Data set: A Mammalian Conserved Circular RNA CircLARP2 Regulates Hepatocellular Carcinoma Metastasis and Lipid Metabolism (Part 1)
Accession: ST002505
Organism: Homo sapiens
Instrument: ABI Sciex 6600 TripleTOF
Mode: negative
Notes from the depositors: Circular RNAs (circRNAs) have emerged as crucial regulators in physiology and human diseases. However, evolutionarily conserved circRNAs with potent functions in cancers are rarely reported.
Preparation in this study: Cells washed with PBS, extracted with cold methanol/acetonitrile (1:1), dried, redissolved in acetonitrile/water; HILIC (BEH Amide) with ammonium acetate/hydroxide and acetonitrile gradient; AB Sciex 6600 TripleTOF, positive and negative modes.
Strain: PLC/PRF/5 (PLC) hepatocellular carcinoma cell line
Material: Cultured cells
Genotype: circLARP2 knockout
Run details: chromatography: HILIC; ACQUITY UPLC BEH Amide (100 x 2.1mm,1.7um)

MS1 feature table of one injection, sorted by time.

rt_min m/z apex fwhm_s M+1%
7.60 257.108 1.3e3 6 -
7.61 285.076 7.5e3 3 -
7.61 608.076 7.0e3 4 -
7.61 232.009 3.0e3 5 -
7.61 541.048 1.8e3 3 -
7.61 688.986 1.6e3 2 -
7.61 128.036 1.2e3 4 -
7.62 401.010 8.0e3 7 -
7.62 313.043 6.6e3 10 -
7.62 275.124 4.1e3 7 -
7.62 511.079 1.5e3 6 -
7.62 768.111 1.5e3 3 -
7.62 398.016 1.2e3 4 -
7.62 533.067 1.2e3 5 -
7.63 647.071 5.5e3 6 30
7.63 380.009 4.1e3 7 -
7.63 670.096 2.3e3 7 -
7.63 304.080 2.2e3 3 -
7.63 120.982 1.1e3 2 -
7.63 911.060 1.1e3 5 -
7.65 530.066 4.7e3 10 -
7.65 462.102 4.6e3 5 -
7.65 380.018 4.1e3 9 -
7.65 402.082 4.0e3 5 -
7.65 495.042 3.9e3 6 -
7.65 210.999 3.8e3 20 -
7.65 157.123 3.2e3 20 -
7.65 302.052 2.6e3 9 -
7.65 343.024 2.3e3 5 -
7.65 402.005 2.2e3 4 -
7.65 282.941 1.8e3 5 -
7.65 538.042 1.7e3 3 -
7.65 325.035 1.6e3 5 -
7.66 273.034 3.7e3 6 -
7.66 188.962 3.3e3 8 -
7.66 558.061 2.0e3 5 -
7.66 609.088 1.4e3 11 -
7.66 440.035 1.3e3 10 -
7.66 328.075 1.1e3 5 -
7.66 576.074 1.1e3 7 -
7.67 247.038 6.2e3 10 -
7.67 432.090 3.4e3 6 -
7.67 217.003 2.0e3 16 -
7.67 590.126 2.0e3 3 -
7.67 115.003 1.6e3 13 -
7.67 168.033 1.6e3 3 -
7.67 333.060 1.4e3 11 -
7.67 291.078 1.1e3 4 -
7.68 453.075 8.1e3 4 21
7.68 133.014 7.1e3 16 -
7.68 503.126 2.9e3 7 22
7.68 260.041 2.8e3 4 -
7.68 183.040 2.0e3 13 -
7.68 138.981 1.1e3 5 -
7.68 574.097 1.0e3 8 -
7.69 554.123 8.3e3 4 22
7.69 61.988 7.8e3 23 -
7.69 536.065 3.2e3 4 -
7.69 481.066 2.3e3 8 -
7.69 809.155 1.4e3 4 -
7.69 402.015 1.1e3 11 -
7.69 94.980 1.0e3 25 -
7.70 446.107 9.1e3 4 -
7.70 497.100 5.6e3 6 22
7.70 296.036 3.0e3 9 22
7.70 408.129 2.9e3 3 -
7.70 602.108 2.4e3 5 -
7.70 399.972 2.0e3 10 -
7.70 183.043 1.9e3 8 -
7.70 282.038 1.8e3 8 -
7.70 939.117 1.7e3 4 -
7.70 469.553 1.6e3 4 -
7.71 564.214 7.0e3 4 -
7.71 572.120 4.9e3 6 -
7.71 199.000 2.8e3 9 -
7.71 331.043 2.6e3 7 17
7.71 327.003 2.3e3 8 -
7.71 390.117 1.9e3 5 -
7.71 610.058 1.6e3 4 -
7.71 553.139 1.2e3 4 -
7.73 572.112 4.7e3 6 -
7.73 1199.551 2.6e3 4 -
7.73 327.006 2.4e3 9 -
7.73 358.125 1.7e3 7 37
7.73 674.058 1.5e3 5 -
7.74 652.085 8.4e3 6 32
7.74 629.137 5.7e3 3 -
7.74 562.049 4.0e3 10 -
7.74 141.016 3.6e3 21 -
7.74 368.059 3.0e3 7 -
7.74 195.049 2.6e3 15 -
7.74 322.043 2.4e3 4 -
7.74 146.045 1.8e3 9 -
7.74 204.034 1.5e3 12 -
7.74 333.057 1.3e3 6 -
7.74 138.019 1.2e3 18 -
7.74 476.079 1.1e3 4 -
7.75 580.057 3.9e3 5 -
7.75 154.062 3.2e3 18 -
7.75 514.074 2.5e3 5 -
7.75 659.254 2.3e3 4 -
7.75 516.055 1.4e3 7 -
7.75 236.989 1.2e3 9 -
7.76 470.048 6.8e3 7 -
7.76 493.025 3.4e3 8 -
7.76 246.967 3.3e3 6 -
7.76 150.979 2.8e3 10 -
7.76 399.007 1.8e3 9 -
7.76 718.097 1.1e3 4 -
7.76 593.136 1.1e3 5 -
7.76 341.007 1.1e3 9 -
7.76 471.045 1.1e3 4 -
7.78 96.970 6.1e3 9 -
7.78 489.052 4.8e3 4 -
7.78 583.061 3.8e3 7 -
7.78 293.044 3.5e3 4 -
7.78 228.957 2.3e3 7 15
7.78 458.091 1.8e3 7 -
7.78 371.030 1.7e3 8 -
7.78 467.092 1.3e3 6 -
7.78 573.058 1.3e3 7 -
7.78 979.123 1.2e3 5 -
7.78 174.947 1.1e3 8 -
7.79 429.018 7.1e3 7 11
7.79 560.080 6.4e3 6 16
7.79 338.987 4.7e3 12 -
7.79 583.056 3.6e3 6 -
7.79 510.097 2.1e3 4 -
7.79 659.113 1.6e3 5 -
7.79 561.076 1.2e3 6 -
7.79 582.060 1.1e3 5 -
7.80 519.050 4.4e3 6 20
7.80 532.030 1.3e3 12 -
7.80 421.078 1.2e3 9 -
7.80 300.977 1.1e3 4 -
7.81 425.080 7.1e3 4 -
7.81 205.035 2.3e3 11 -
7.81 448.001 2.0e3 11 32
7.81 388.989 1.2e3 4 -
7.81 370.052 1.2e3 8 -
7.83 226.941 7.7e3 6 -
7.83 491.010 4.6e3 6 -
7.83 244.952 4.3e3 6 -
7.83 156.936 3.4e3 6 -
7.83 439.982 2.3e3 7 -
7.83 549.085 2.2e3 4 -
7.83 468.561 1.9e3 3 -
7.83 248.971 1.6e3 16 -
7.83 541.049 1.3e3 7 -
7.84 563.031 8.7e3 6 20
7.84 468.028 7.6e3 6 -
7.84 336.972 7.1e3 6 10
7.84 246.940 4.0e3 4 -
7.84 221.060 2.4e3 11 15
7.84 469.038 2.0e3 5 -
7.84 396.995 1.5e3 6 -
7.84 376.916 1.5e3 5 -
7.84 171.138 1.2e3 21 -
7.84 279.017 1.1e3 4 -
7.84 411.009 1.0e3 10 -
7.85 629.051 8.5e3 4 -
7.85 630.063 2.6e3 6 27
7.85 394.925 1.4e3 6 -
7.85 332.020 1.3e3 5 -
7.86 196.976 3.4e3 4 -
7.86 589.057 2.3e3 7 -
7.86 796.064 1.9e3 6 -
7.86 638.039 1.1e3 4 -
7.86 717.995 1.0e3 5 -
7.87 604.927 8.4e3 4 -
7.87 370.935 5.9e3 4 -
7.87 332.109 4.9e3 6 -
7.87 774.081 4.7e3 4 27
7.87 592.029 4.3e3 4 19
7.87 626.908 4.0e3 5 -
7.87 352.969 3.2e3 8 -
7.87 338.065 2.9e3 4 -
7.87 373.045 2.4e3 7 -
7.87 642.976 2.2e3 4 -
7.87 272.955 1.9e3 6 -
7.87 522.041 1.5e3 4 30
7.87 659.053 1.3e3 6 35
7.87 940.870 1.2e3 4 -
7.87 518.922 1.1e3 4 -
7.87 739.979 1.1e3 6 -
7.87 664.117 1.1e3 6 -
7.87 520.986 1.0e3 4 -
7.88 312.950 5.5e3 8 -
7.88 460.963 5.5e3 6 -
7.88 317.025 3.8e3 3 -
7.88 332.923 3.5e3 6 -
7.88 154.974 3.4e3 7 -
7.88 499.016 3.0e3 9 -
7.88 504.084 1.9e3 6 -
7.88 563.977 1.8e3 4 -
7.88 415.007 1.5e3 9 -
7.88 370.976 1.3e3 8 -
7.88 192.991 1.2e3 3 -
7.90 476.956 5.5e3 8 -
7.90 289.034 4.2e3 6 -
